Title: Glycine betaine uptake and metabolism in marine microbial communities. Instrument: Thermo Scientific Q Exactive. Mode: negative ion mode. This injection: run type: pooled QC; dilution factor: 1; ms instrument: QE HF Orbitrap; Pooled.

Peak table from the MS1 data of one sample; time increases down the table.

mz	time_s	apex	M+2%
90.0086	780	2.3e5	-
214.9334	780	1.9e5	-
206.9522	780	1.5e5	-
165.0775	780	1.2e5	-
180.9575	781	4.0e5	-
101.0596	781	2.7e5	-
415.1467	782	1.9e5	-
100.0393	782	1.5e5	-
60.8696	783	7.9e5	-
246.9300	784	2.6e5	-
115.0390	784	1.8e5	-
304.9211	784	1.0e5	-
141.0005	784	1.0e5	-
61.0018	785	6.2e5	-
156.9423	785	2.5e5	-
222.9147	785	1.7e5	-
89.0233	785	1.4e5	-
61.0359	786	3.4e5	-
133.9841	786	1.2e5	-
132.9834	786	4.1e5	-
265.9105	787	1.8e5	-
60.9574	789	2.1e5	-
119.0241	790	2.0e5	-
129.0912	790	1.1e5	-
101.0345	791	9.6e4	-
144.0559	792	2.7e5	-
120.0557	793	8.8e5	-
105.0447	793	8.7e5	-
171.0669	793	8.6e5	-
95.0240	793	8.0e5	-
159.0669	793	7.9e5	-
107.0240	793	7.5e5	-
123.0554	793	7.4e5	-
186.0781	793	7.3e5	-
81.0446	793	6.8e5	-
118.0401	793	6.7e5	-
175.0619	793	6.5e5	-
111.0553	793	6.4e5	-
110.0349	793	6.4e5	-
189.0776	793	6.0e5	-
133.0510	793	6.0e5	-
99.0189	793	5.5e5	-
147.0668	793	5.4e5	-
177.0776	793	5.1e5	-
198.0781	793	5.1e5	-
162.0665	793	5.1e5	-
121.0397	793	3.9e5	-
125.0346	793	3.9e5	-
202.0731	793	3.6e5	-
172.0623	793	3.2e5	-
152.0456	793	3.0e5	-
133.0398	793	2.9e5	-
114.0186	793	2.6e5	-
100.0393	793	1.8e5	-
100.0029	793	9.9e4	-
210.0592	794	1.6e5	-
128.0343	795	1.0e5	-
60.9567	796	3.4e5	-
91.0209	796	2.7e5	-
238.9485	796	2.5e5	-
227.9752	796	2.2e5	-
61.0098	796	1.8e5	-
101.0233	796	1.6e5	-
88.0028	796	1.4e5	-
256.9466	796	1.1e5	-
162.9593	798	1.9e5	-
112.9981	798	1.3e5	-
60.8696	799	6.5e5	-
339.9046	799	1.5e5	-
140.9647	801	3.9e5	-
121.0397	802	2.2e5	-
173.0826	802	1.9e5	-
256.9111	802	1.7e5	-
134.0714	802	1.7e5	-
171.9906	804	4.0e5	-
190.0729	804	1.5e5	-
174.9737	804	1.2e5	-
214.9334	805	1.2e5	-
112.9981	805	1.0e5	-
90.0086	806	2.4e5	-
149.0461	806	2.4e5	-
144.0558	806	1.8e5	-
96.0556	806	1.5e5	-
92.0243	807	8.9e5	-
68.0130	807	7.6e5	-
82.0287	807	6.6e5	-
148.0508	807	6.5e5	-
131.0354	807	6.0e5	-
86.0236	807	5.4e5	-
163.0618	807	5.2e5	-
105.0447	807	5.2e5	-
122.0349	807	5.0e5	-
157.0512	807	4.9e5	-
134.0350	807	4.9e5	-
120.0557	807	4.8e5	-
81.0447	807	4.6e5	-
159.0669	807	4.5e5	-
95.0240	807	4.2e5	-
107.0240	807	4.1e5	-
124.0506	807	4.0e5	-
133.0510	807	3.9e5	-
138.0662	807	3.6e5	-
99.0189	807	3.4e5	-
110.0349	807	3.1e5	-
147.0668	807	3.0e5	-
60.9577	807	2.7e5	-
189.0776	807	2.7e5	-
161.0460	807	2.2e5	-
187.0621	807	2.0e5	-
188.9539	807	1.7e5	-
93.0082	807	1.5e5	-
135.9442	807	1.3e5	-
60.9667	808	7.6e5	-
198.9557	809	9.4e4	-
61.0269	810	3.2e5	-
190.9745	811	1.5e5	-
96.9589	812	3.3e5	-
272.9244	812	1.4e5	-
171.1385	813	9.2e4	-
61.0172	814	4.1e5	-
61.0091	814	1.9e5	-
65.9972	814	1.8e5	-
222.9148	814	1.3e5	-
95.9790	815	1.0e5	-
76.9902	816	3.1e5	-
280.9058	816	1.9e5	-
72.0079	816	1.7e5	-
61.0041	817	3.1e5	-
61.0264	818	2.4e5	-
134.9810	818	1.4e5	-
116.9334	818	1.2e5	-
80.0106	819	1.8e5	-
367.0364	822	2.7e5	-
176.9321	823	2.6e5	-
125.0347	823	1.7e5	-
158.9338	823	1.5e5	-
136.0507	824	8.0e5	-
82.0287	824	6.3e5	-
163.0617	824	5.1e5	-
123.0554	824	4.5e5	-
111.0553	824	3.4e5	-
108.0192	824	2.9e5	-
172.0622	824	2.1e5	-
114.9352	824	1.8e5	-
146.0715	824	1.7e5	-
238.8788	825	1.2e5	-
142.9723	827	4.2e5	-
138.9698	827	2.9e5	-
434.8145	828	1.9e5	-
137.9399	830	2.9e5	-
315.8652	833	6.0e5	-
138.9368	834	3.2e5	-
412.8318	834	3.1e5	-
97.0294	834	3.1e5	-
194.2288	834	1.9e5	-
198.9186	834	3.6e5	-
198.9269	834	2.4e5	-
100.9590	835	4.8e5	-
95.9511	835	3.9e5	-
174.9368	836	4.2e5	-
74.0235	836	3.3e5	-
87.0076	836	3.0e5	-
73.0283	836	2.3e5	-
195.6291	836	1.9e5	-
314.8770	837	6.4e5	-
218.9050	837	5.1e5	-
96.8698	837	2.7e5	-
81.9520	837	2.4e5	-
227.9762	838	4.2e5	-
176.9969	839	6.4e5	-
131.0354	839	6.0e5	-
118.0401	840	5.4e5	-
232.8744	840	5.2e5	-
88.0029	840	4.3e5	-
61.0175	842	7.4e5	-
61.0270	844	4.0e5	-
101.0597	844	3.4e5	-
152.9168	845	6.5e5	-
105.0448	845	6.2e5	-
157.0512	845	6.1e5	-
122.0350	845	5.3e5	-
120.0557	845	5.1e5	-
159.0668	845	4.9e5	-
133.0510	845	4.2e5	-
138.0188	845	2.0e5	-
93.0334	846	3.3e5	-
138.9368	847	2.6e5	-
117.0184	847	1.2e5	-
103.9978	849	3.5e5	-
122.0350	850	7.2e5	-
163.0618	850	7.2e5	-
121.0509	850	7.1e5	-
150.0665	850	7.1e5	-
95.0240	850	6.2e5	-
66.0086	850	5.9e5	-
111.0553	850	5.9e5	-
134.0351	850	5.7e5	-
81.0446	850	5.1e5	-
186.0781	850	4.6e5	-
147.0667	850	4.6e5	-
162.0666	850	4.5e5	-
110.0349	850	4.3e5	-
202.0731	850	3.7e5	-
138.0664	850	3.5e5	-
198.0782	850	3.4e5	-
61.0269	850	3.1e5	-
434.8142	850	2.9e5	-
146.0715	850	2.7e5	-
115.0390	850	2.0e5	-
123.9011	851	2.1e5	-
196.8851	851	1.9e5	-
336.8592	852	1.7e5	-
227.9759	854	2.4e5	-
101.0233	854	1.7e5	-
60.9578	855	2.8e5	-
149.0084	855	1.3e5	-
105.9349	855	9.6e4	-
191.0194	855	3.8e5	-
238.8790	855	1.3e5	-
61.0368	858	2.0e5	-
176.9320	859	2.8e5	-
173.0826	859	1.2e5	-
128.9671	860	1.7e5	-
171.1384	861	1.5e5	-
190.0730	862	1.1e5	-
92.0243	863	5.8e5	-
144.0559	863	2.1e5	-
97.0396	863	2.1e5	-
137.0347	863	1.5e5	-
90.0086	863	1.4e5	-
166.0536	863	1.3e5	-
201.0776	863	1.2e5	-
85.0284	863	1.1e5	-
213.0888	863	1.1e5	-
60.8696	864	8.1e5	-
61.9985	864	2.1e5	-
114.9352	864	1.6e5	-
112.9982	864	1.6e5	-
157.0117	864	1.3e5	-
112.9846	865	9.2e4	-
125.0347	866	2.1e5	-
80.0106	866	1.4e5	-
111.0189	866	1.1e5	-
61.0174	868	4.0e5	-
246.9301	868	1.4e5	-
61.0270	870	2.8e5	-
227.9751	870	1.9e5	-
205.1595	870	1.8e5	-
101.0345	871	9.5e4	-
61.0011	872	8.2e5	-
60.9788	872	3.0e5	-
188.9540	872	1.1e5	-
138.0188	874	1.5e5	-
133.0592	874	1.0e5	-
175.0243	875	1.5e5	-
134.9810	875	1.1e5	-
256.9112	877	1.3e5	-
165.0187	878	1.8e5	-
213.0738	879	1.7e5	-
105.9348	879	1.1e5	-
61.0166	881	6.5e5	-
66.0086	881	3.6e5	-
98.9657	881	1.7e5	-
166.0537	881	1.4e5	-
145.0511	882	8.7e5	-
172.0622	882	2.1e5	-
96.0556	882	1.4e5	-
237.1245	882	1.2e5	-
96.0080	882	9.2e4	-
120.0557	883	6.2e5	-
148.0508	883	6.0e5	-
131.0354	883	6.0e5	-
171.0669	883	6.0e5	-
133.0510	883	4.6e5	-
90.0086	883	4.3e5	-
187.0620	883	2.6e5	-
144.0558	883	2.5e5	-
202.0732	883	2.2e5	-
228.0890	883	2.1e5	-
146.0715	883	2.0e5	-
116.0244	883	1.8e5	-
173.0462	883	1.8e5	-
213.0891	883	1.8e5	-
201.0779	883	1.6e5	-
210.0784	883	1.6e5	-
80.0106	884	1.4e5	-
141.0005	884	1.2e5	-
129.0912	884	1.2e5	-
173.0826	885	1.6e5	-
118.0400	888	5.9e5	-
157.0512	888	4.7e5	-
240.8709	888	1.7e5	-
339.9045	889	1.8e5	-
222.9146	889	1.5e5	-
125.0346	890	1.4e5	-
238.9487	893	2.6e5	-
118.9409	893	1.4e5	-
272.9247	893	9.7e4	-
61.0269	894	2.9e5	-
87.0188	894	2.2e5	-
114.9351	894	1.8e5	-
188.9539	894	1.5e5	-
61.9983	895	2.0e5	-
136.0507	897	6.6e5	-
61.0098	897	2.0e5	-
163.0618	898	5.3e5	-
90.0086	898	4.0e5	-
172.0622	898	2.5e5	-
149.0461	898	2.2e5	-
100.9845	899	3.3e5	-
92.0495	899	1.9e5	-
96.9687	900	3.7e5	-
227.9731	900	2.2e5	-
80.0106	900	1.8e5	-
256.9111	901	1.3e5	-
138.0188	902	1.4e5	-
61.0167	903	6.3e5	-
61.9985	903	1.9e5	-
120.0557	905	7.7e5	-
130.0401	905	7.0e5	-
121.0509	905	7.0e5	-
157.0513	905	6.8e5	-
171.0669	905	6.8e5	-
118.0400	905	6.5e5	-
148.0507	905	6.5e5	-
163.0618	905	6.4e5	-
122.0349	905	6.3e5	-
105.0447	905	6.1e5	-
133.0510	905	5.9e5	-
175.0619	905	5.7e5	-
134.0351	905	5.3e5	-
159.0668	905	5.2e5	-
123.0554	905	5.1e5	-
147.0668	905	4.1e5	-
150.0664	905	4.0e5	-
162.0665	905	3.9e5	-
189.0776	905	3.5e5	-
177.0776	905	3.2e5	-
198.0781	905	2.4e5	-
121.0397	905	2.4e5	-
111.0189	905	1.5e5	-
133.9842	905	1.3e5	-
90.0086	906	3.9e5	-
88.9869	907	1.9e5	-
272.9247	908	1.7e5	-
117.0183	911	1.9e5	-
100.0029	911	1.5e5	-
222.9147	911	1.2e5	-
108.0192	912	2.8e5	-
114.9351	912	2.0e5	-
66.0086	913	3.8e5	-
108.0385	913	1.4e5	-
96.0557	914	1.7e5	-
215.0740	915	2.3e5	-
206.9521	915	1.7e5	-
134.9809	915	9.8e4	-
134.0351	916	8.7e5	-
121.0509	916	8.6e5	-
171.0669	916	8.5e5	-
122.0350	916	8.5e5	-
136.0507	916	8.5e5	-
105.0447	916	8.4e5	-
130.0401	916	7.9e5	-
157.0512	916	7.9e5	-
133.0511	916	6.0e5	-
186.0781	916	4.7e5	-
107.0240	916	4.6e5	-
149.0461	916	3.6e5	-
116.0244	916	3.5e5	-
161.0462	916	3.2e5	-
93.0083	916	3.2e5	-
172.0623	916	3.1e5	-
202.0732	916	3.1e5	-
216.0888	916	3.0e5	-
160.0509	916	2.9e5	-
89.0135	916	2.8e5	-
137.0347	916	2.6e5	-
210.0784	916	2.6e5	-
173.0827	916	2.3e5	-
173.0461	916	2.1e5	-
166.0616	916	1.9e5	-
190.0731	916	1.9e5	-
210.0592	916	1.7e5	-
184.0623	916	1.6e5	-
133.0593	916	1.5e5	-
60.9667	917	8.0e5	-
61.0270	917	2.9e5	-
115.0027	919	1.0e5	-
101.0233	919	1.7e5	-
114.9352	920	1.7e5	-
256.9471	920	1.2e5	-
61.0359	921	3.1e5	-
214.0809	921	1.9e5	-
188.9540	921	1.5e5	-
61.0271	922	2.9e5	-
112.9982	922	1.4e5	-
103.9979	922	1.2e5	-
60.9570	923	3.1e5	-
61.0169	924	7.2e5	-
60.9733	924	2.2e5	-
